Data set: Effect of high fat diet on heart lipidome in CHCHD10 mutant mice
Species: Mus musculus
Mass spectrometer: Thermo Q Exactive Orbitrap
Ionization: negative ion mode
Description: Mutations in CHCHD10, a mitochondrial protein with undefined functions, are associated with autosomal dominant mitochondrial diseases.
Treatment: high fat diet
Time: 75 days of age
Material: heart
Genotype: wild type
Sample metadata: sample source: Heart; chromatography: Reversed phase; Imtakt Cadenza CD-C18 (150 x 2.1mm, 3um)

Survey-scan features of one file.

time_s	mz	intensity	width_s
346	746.5141	5.5e4	5
346	504.2743	5.5e4	6
346	279.2332	5.4e4	9
347	619.2488	2.1e5	7
347	790.5406	1.7e5	7
347	766.5407	1.3e5	8
347	250.1451	1.2e5	9
347	967.5547	1.2e5	6
347	593.3048	8.6e4	15
347	989.5371	7.0e4	5
347	774.5453	6.5e4	7
347	581.2518	6.4e4	7
347	582.1901	5.8e4	8
347	687.2364	5.8e4	8
347	852.5764	5.7e4	7
347	635.2225	5.5e4	6
347	681.2193	5.3e4	9
347	823.4814	5.2e4	6
347	583.1972	4.8e4	7
347	396.1464	4.7e4	37
348	568.2504	2.7e5	7
348	552.3312	1.4e5	8
348	603.2333	1.1e5	7
348	613.2319	9.5e4	7
348	541.2325	7.2e4	7
348	567.2336	6.7e4	7
350	546.2866	6.3e4	9
350	636.2383	5.2e4	6
350	438.2627	4.7e4	7
351	388.2533	3.1e5	7
351	592.3285	8.2e4	8
351	417.2113	7.5e4	19
352	502.2954	2.1e5	8
352	243.1967	1.1e5	7
352	345.2438	9.9e4	8
352	255.2332	7.2e4	9
352	646.2532	7.0e4	8
353	594.2831	4.1e5	8
353	611.2733	1.6e5	7
353	662.2707	1.2e5	7
353	624.2712	7.8e4	7
353	656.2531	6.1e4	7
354	610.2566	5.9e4	10
355	480.3100	2.6e5	7
355	530.3025	1.6e5	7
355	558.3250	8.5e4	8
355	1021.6280	7.5e4	7
355	744.2945	5.4e4	7
357	535.3049	4.8e5	7
357	676.3064	1.6e5	8
357	592.3034	1.4e5	7
357	670.2898	7.5e4	7
357	624.2935	7.2e4	7
357	660.2905	6.1e4	7
359	473.2831	2.9e5	8
359	522.2860	1.5e5	8
359	274.1452	6.3e4	14
359	464.2788	6.1e4	8
359	495.2671	5.7e4	8
359	471.3226	4.9e4	7
360	281.2488	2.0e5	9
360	684.3506	1.5e5	8
360	633.3531	8.2e4	8
360	752.3381	4.7e4	9
361	249.9783	1.4e5	11
361	470.3492	1.2e5	7
361	235.9263	9.7e4	11
361	409.2363	8.9e4	11
361	538.3369	5.5e4	7
363	554.2886	5.8e4	6
363	323.2594	5.0e4	8
364	585.3048	7.5e4	8
365	618.3184	3.5e5	7
365	702.3221	3.3e5	7
365	556.3179	3.3e5	7
365	1087.6951	2.2e5	6
365	650.3082	1.8e5	7
365	651.3261	1.8e5	6
365	299.2591	1.7e5	12
365	770.3085	1.4e5	6
365	686.3059	1.4e5	6
365	696.3051	1.4e5	7
365	1155.6814	1.1e5	5
365	718.2952	9.7e4	6
365	719.3125	9.0e4	5
365	488.3598	8.7e4	8
365	714.2776	8.5e4	6
365	575.3971	8.2e4	6
365	764.2925	7.4e4	5
365	590.3811	7.2e4	5
365	680.3254	5.3e4	6
365	712.2758	5.2e4	6
365	832.2803	5.1e4	5
366	506.3252	5.3e5	8
366	347.2592	1.4e5	9
366	761.2816	4.7e4	5
367	1129.6669	3.3e5	5
367	1078.6694	1.2e5	8
367	955.6161	9.3e4	5
367	1146.6534	9.0e4	5
367	1197.6541	8.8e4	5
367	572.3006	7.2e4	3
367	650.9487	6.3e4	8
367	485.2786	4.9e4	5
368	293.1759	2.6e5	22
368	692.2803	2.0e5	9
368	691.0010	1.4e5	41
368	1557.0094	1.3e5	6
368	661.2926	1.2e5	9
368	1187.6127	1.0e5	8
368	666.2772	8.1e4	6
368	271.2278	7.2e4	12
368	754.2479	6.6e4	9
370	685.2533	2.9e5	9
370	1025.6348	2.8e5	8
370	688.2616	2.3e5	8
370	1119.6255	2.0e5	7
370	584.3583	1.5e5	6
370	540.6618	1.3e5	9
370	1598.9809	1.1e5	7
370	834.5316	1.1e5	9
370	1566.9629	9.9e4	16
370	255.2326	9.4e4	9
370	699.3044	7.8e4	8
370	947.6106	7.8e4	5
370	640.2568	7.8e4	8
370	221.1544	6.9e4	17
370	376.2528	4.7e4	6
371	624.2917	4.5e5	9
371	1171.6396	3.5e5	8
371	1087.6341	2.6e5	8
371	1120.6377	2.3e5	8
371	598.2888	2.3e5	12
371	1165.6201	1.8e5	6
371	1093.6221	1.7e5	7
371	1547.9825	1.6e5	6
371	1134.5798	1.2e5	6
371	600.2877	8.4e4	8
371	236.1054	8.0e4	9
371	539.9921	7.3e4	6
371	1520.9643	6.9e4	5
371	806.2645	6.5e4	12
371	584.3206	6.4e4	6
371	456.3111	4.8e4	7
372	670.2886	4.1e5	9
372	532.2984	4.0e5	9
372	625.3103	3.3e5	12
372	660.2901	3.0e5	12
372	523.3049	1.5e5	7
372	1188.6246	1.5e5	8
372	738.2773	1.4e5	12
372	654.3113	1.3e5	7
372	1239.6247	1.2e5	6
372	1155.6215	1.2e5	8
372	728.2758	1.1e5	10
372	681.4103	1.1e5	8
372	1023.6419	1.0e5	6
372	1233.6062	9.2e4	7
372	820.5172	8.9e4	10
372	325.2747	7.7e4	7
372	628.3478	6.3e4	9
373	744.2939	1.8e5	12
373	753.2413	1.0e5	8
373	693.2961	9.6e4	12
373	727.2648	9.2e4	10
373	540.0089	6.3e4	12
373	640.3478	6.0e4	7
374	269.2123	2.8e5	8
374	692.0005	1.8e5	53
374	760.2672	6.7e4	9
374	690.2568	6.6e4	9
374	677.2802	5.8e4	16
375	1136.7103	3.1e5	7
375	1085.7137	1.7e5	5
375	1153.6977	1.2e5	6
375	1204.6996	1.1e5	5
375	1120.6937	8.0e4	7
375	1058.6955	6.5e4	5
377	563.3619	5.4e5	8
377	658.3700	1.8e5	8
377	703.3502	1.6e5	8
377	1118.7730	1.2e5	5
377	725.3397	1.1e5	8
377	721.3211	1.1e5	8
377	771.3364	1.0e5	7
377	589.3746	8.2e4	7
377	718.3150	7.6e4	6
377	321.2102	4.9e4	6
377	710.3403	4.9e4	6
378	625.3620	4.1e5	9
378	484.3315	3.2e5	7
378	1162.7265	2.9e5	7
378	1013.7294	2.3e5	6
378	657.3522	2.2e5	8
378	1169.7695	1.9e5	7
378	693.3481	1.6e5	8
378	521.2821	1.5e5	6
378	640.3711	1.3e5	8
378	631.3495	1.3e5	8
378	694.9943	1.2e5	46
378	1155.6826	1.2e5	7
378	719.3161	1.1e5	12
378	726.3551	1.1e5	7
378	571.3775	6.8e4	6
378	761.3359	6.6e4	8
378	1179.7142	6.5e4	7
378	288.2920	6.3e4	6
378	1185.7439	5.4e4	3
378	690.0048	4.9e4	15
378	624.3535	4.7e4	9
379	479.2973	5.0e5	8
379	1465.9706	3.7e5	210
379	709.3657	3.6e5	10
379	556.3188	3.5e5	8
379	1087.6937	3.0e5	6
379	548.3018	2.8e5	9
379	497.2884	1.8e5	7
379	1006.6870	1.8e5	7
379	650.3075	1.4e5	9
379	696.3047	1.3e5	9
379	686.3043	1.2e5	9
379	599.2985	1.1e5	8
379	1111.7290	9.6e4	7
379	624.3076	9.6e4	8
379	660.3499	8.9e4	7
379	1084.7082	7.6e4	7
379	1100.7756	7.0e4	5
379	1146.7107	6.8e4	6
379	687.3708	6.6e4	9
379	770.3089	6.6e4	9
379	714.2775	6.5e4	7
379	617.4162	4.8e4	7
380	618.3183	3.0e5	9
380	702.3212	2.4e5	10
380	999.6428	6.6e4	6
381	980.6710	4.7e5	7
381	973.6271	4.7e5	7
381	599.3203	3.9e5	8
381	651.3266	1.2e5	10
381	1048.6584	1.1e5	8
381	519.2668	6.2e4	8
381	711.2702	5.9e4	10
382	537.2566	4.5e5	7
382	947.6118	1.5e5	8
382	1041.6147	1.1e5	8
382	597.2015	6.7e4	6
382	255.2324	6.7e4	8
382	764.2925	6.1e4	10
382	1015.5989	5.1e4	6
382	695.9961	4.8e4	13
384	588.2536	2.8e5	8
384	905.5652	2.3e5	7
384	550.2562	1.9e5	9
384	582.2368	1.4e5	7
384	572.2382	1.3e5	7
384	536.2392	1.3e5	7
384	927.5470	1.2e5	7
384	656.2412	8.5e4	6
384	552.2032	5.3e4	6
385	510.2373	1.0e5	8
385	593.2071	7.3e4	7
385	605.2455	6.1e4	7
385	390.8707	5.9e4	9
385	604.2279	5.7e4	5
385	299.9192	5.4e4	13
385	553.2306	5.1e4	6
387	295.2279	3.3e5	8
387	960.6064	1.7e5	7
387	608.3574	5.1e4	8
388	938.6250	2.8e5	7
388	393.2416	2.6e5	9
388	689.3010	1.7e5	8
388	638.3047	1.1e5	11
388	584.3584	1.0e5	9
388	706.2894	5.6e4	4
389	583.3157	5.1e5	8
389	574.3170	3.1e5	7
389	1006.6869	2.7e5	7
389	615.2960	2.7e5	9
389	569.2974	2.5e5	9
389	552.3190	1.7e5	8
389	1061.6515	1.5e5	6
389	1013.7303	1.5e5	7
389	637.2873	1.3e5	12
389	531.3468	1.1e5	7
389	1091.6408	9.8e4	6
389	931.5797	7.9e4	8
389	1501.9925	7.3e4	5
389	673.2844	7.2e4	7
389	582.3417	6.9e4	8
389	611.2841	6.3e4	10
391	401.0866	4.3e5	7
391	489.2771	2.5e5	7
391	543.2966	2.1e5	9
391	970.6769	1.8e5	6
391	626.2658	1.6e5	9
391	329.0472	1.4e5	7
391	585.2628	1.4e5	7
391	630.2619	1.3e5	8
391	627.2684	1.1e5	6
391	992.6581	1.1e5	8
391	288.2921	9.9e4	8
391	586.2898	9.3e4	8
391	963.6329	8.6e4	6
391	483.3254	8.0e4	7
391	1009.6399	8.0e4	5
391	610.2028	7.8e4	6
391	1002.5951	7.6e4	7
391	1084.5996	7.3e4	5
391	633.2684	7.3e4	8
391	1074.6741	6.4e4	7
391	612.2006	6.2e4	6
391	485.0545	5.9e4	7
391	548.3343	5.4e4	6
391	345.2438	5.0e4	7
391	439.2731	4.8e4	6
392	979.5776	2.5e5	7
392	605.2974	2.2e5	11
392	608.2531	1.6e5	12
392	999.6419	1.2e5	6
392	1054.6095	1.2e5	7
392	1472.9640	1.1e5	6
392	676.2395	8.3e4	14
392	1071.5964	7.5e4	8
392	650.9493	7.1e4	8
392	604.2396	4.9e4	3
393	563.2723	5.1e5	9
393	957.5938	4.6e5	7
393	614.2691	3.2e5	12
393	562.2550	1.8e5	9
393	631.2608	9.9e4	15
393	578.2193	9.4e4	9
393	619.2227	7.7e4	8
393	281.2484	5.7e4	16
393	634.8814	5.5e4	7
393	579.2463	5.3e4	9
393	666.2408	5.3e4	13
394	576.2718	2.8e5	9
394	504.3097	1.8e5	7
394	598.2530	1.3e5	12
394	536.2530	1.0e5	12
395	1107.6481	2.0e5	8
395	1078.6181	1.8e5	6
395	1085.6658	1.3e5	6
395	594.3444	1.2e5	7
395	957.6376	1.2e5	7
395	682.2565	9.5e4	14
395	699.2454	8.9e4	11
395	1094.6530	5.9e4	7
395	660.3501	5.9e4	7
395	697.3569	5.5e4	11
396	592.3245	2.9e5	9
396	231.9316	2.6e5	42
396	1199.6488	2.4e5	6
396	464.3152	2.2e5	8
396	1100.6035	1.9e5	7
396	758.4244	1.7e5	7
396	683.2830	1.5e5	16
396	657.2798	1.4e5	8
396	803.2834	1.0e5	9
396	660.3122	9.4e4	8
396	576.3082	9.1e4	8
396	514.3070	7.7e4	8
396	630.2423	7.7e4	11
396	580.3620	7.3e4	9
396	581.3663	4.8e4	4
398	684.2991	4.3e5	8
398	695.4285	4.3e5	7
398	735.2962	3.1e5	9
398	719.2798	1.9e5	9
398	729.2792	1.5e5	9
398	1221.6308	1.4e5	7
398	751.2694	1.2e5	8
398	752.2864	1.2e5	8
398	698.2393	1.1e5	9
398	1078.6608	9.9e4	6
398	731.4044	8.7e4	9
398	694.2430	7.6e4	6
398	235.9263	6.5e4	55
398	766.2275	6.3e4	7
398	688.2081	5.9e4	6
398	643.2853	5.7e4	5
398	701.2473	5.4e4	8
398	697.2896	4.9e4	6
399	511.3047	8.8e4	8
399	797.2670	8.0e4	8
399	248.9218	5.8e4	21
400	557.3633	6.7e4	8
400	787.2673	4.8e4	9
401	595.3199	1.7e5	11
401	459.2948	1.1e5	22
401	609.2782	5.3e4	10
402	681.2970	2.4e5	8
402	671.2682	1.6e5	8
405	550.3523	3.5e5	10
405	390.2690	3.4e5	8
406	526.3524	5.1e5	10
406	504.3105	2.5e5	10
406	548.3028	9.9e4	11
407	621.3358	4.2e5	11
